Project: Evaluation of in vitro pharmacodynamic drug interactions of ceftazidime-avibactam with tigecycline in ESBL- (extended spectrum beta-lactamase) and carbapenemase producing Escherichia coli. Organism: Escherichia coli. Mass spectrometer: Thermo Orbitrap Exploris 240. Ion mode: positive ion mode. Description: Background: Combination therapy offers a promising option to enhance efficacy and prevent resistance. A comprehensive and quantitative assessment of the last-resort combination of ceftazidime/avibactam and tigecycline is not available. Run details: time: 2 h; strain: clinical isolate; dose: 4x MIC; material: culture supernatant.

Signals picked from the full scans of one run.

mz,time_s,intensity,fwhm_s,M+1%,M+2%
211.144,241,1.8e6,59,-,-
532.310,241,1.2e6,23,38,-
74.060,241,6.3e5,81,-,-
100.076,242,1.4e6,28,-,-
84.081,242,5.3e5,6,-,-
511.331,243,3.9e6,24,-,-
70.064,243,3.2e6,14,-,-
576.341,243,1.3e6,10,35,-
348.195,243,9.7e5,16,-,-
454.265,243,8.6e5,18,-,-
327.210,243,3.0e6,40,12,-
132.100,243,1.1e6,6,-,-
335.171,243,5.2e5,16,-,-
442.266,244,1.4e6,21,27,-
265.145,244,5.3e5,24,-,-
752.509,245,6.8e5,16,-,-
435.176,245,5.4e5,36,-,-
167.089,246,1.1e6,14,-,-
738.475,247,2.7e6,16,39,-
229.168,247,1.1e6,5,-,-
213.123,247,9.5e5,31,-,-
229.133,247,7.3e5,10,-,-
751.506,248,1.7e6,10,-,-
548.284,248,8.8e5,28,-,-
392.192,248,7.1e5,6,-,-
242.178,248,6.6e5,12,-,-
429.270,248,6.3e5,32,-,-
355.150,249,1.7e6,23,-,-
311.160,249,8.6e5,16,-,-
339.166,250,2.7e6,18,19,-
412.211,250,5.8e5,6,-,-
229.143,251,2.1e6,6,-,-
554.354,251,7.5e5,16,-,-
596.327,251,6.2e5,8,-,-
296.179,251,5.2e5,30,-,-
70.064,252,5.7e6,6,-,-
229.144,252,3.8e6,15,-,-
431.229,252,7.0e5,16,-,-
84.081,252,5.9e5,13,-,-
229.139,253,1.8e6,14,-,-
229.200,254,2.2e6,9,16,-
656.364,254,8.1e5,17,-,-
74.071,255,4.4e6,5,-,-
228.417,255,1.1e6,17,-,-
583.296,255,8.4e5,20,50,-
467.297,255,8.3e5,7,-,-
120.081,256,4.5e6,19,-,-
635.412,256,4.1e6,17,38,-
457.301,256,2.6e6,21,-,-
587.387,256,1.7e6,7,37,-
583.392,256,1.6e6,5,26,-
432.189,256,1.2e6,14,-,-
213.159,256,9.2e5,18,-,-
86.095,256,7.8e5,33,-,-
267.110,256,6.2e5,13,-,-
183.149,256,2.1e6,25,-,-
669.395,256,9.3e5,10,41,-
787.459,256,5.3e5,8,-,-
251.136,257,2.1e6,14,-,-
416.215,257,1.4e6,13,-,-
612.381,257,5.5e5,8,-,-
229.107,258,3.0e6,15,13,-
229.172,258,1.4e6,18,-,-
424.263,258,7.6e5,29,-,-
543.360,258,7.5e5,8,-,-
531.358,258,6.3e5,13,-,-
558.312,258,6.1e5,16,-,-
725.443,258,5.9e5,13,55,-
561.300,259,6.0e5,18,-,-
334.179,260,1.2e6,12,-,-
742.469,261,1.7e6,15,43,-
530.354,261,1.4e6,34,-,-
346.233,261,1.1e6,8,-,-
181.097,261,1.0e6,12,-,-
214.118,262,1.6e6,15,-,-
607.380,262,1.2e6,10,-,-
562.326,262,1.0e6,9,-,-
539.318,263,6.3e6,23,31,6
72.081,263,2.4e6,17,-,-
699.446,263,1.1e6,10,-,-
578.321,263,9.4e5,32,-,-
232.162,263,8.7e5,21,-,-
492.278,263,6.3e5,20,-,-
229.166,264,2.1e6,9,-,-
228.418,264,1.0e6,9,-,-
536.304,264,9.7e5,19,-,-
552.278,264,8.5e5,22,-,-
515.326,265,6.1e6,19,19,-
229.164,265,3.7e6,8,-,-
242.178,265,8.8e5,12,-,-
633.395,265,6.8e5,9,-,-
620.364,265,6.3e5,14,-,-
698.443,266,2.2e6,18,-,-
711.475,266,1.6e6,10,39,-
591.352,266,6.7e5,25,-,-
701.443,266,6.5e5,22,62,-
599.339,266,5.1e5,17,-,-
229.200,267,1.4e6,4,-,-
225.160,268,4.0e6,11,14,-
212.074,268,1.6e6,13,-,-
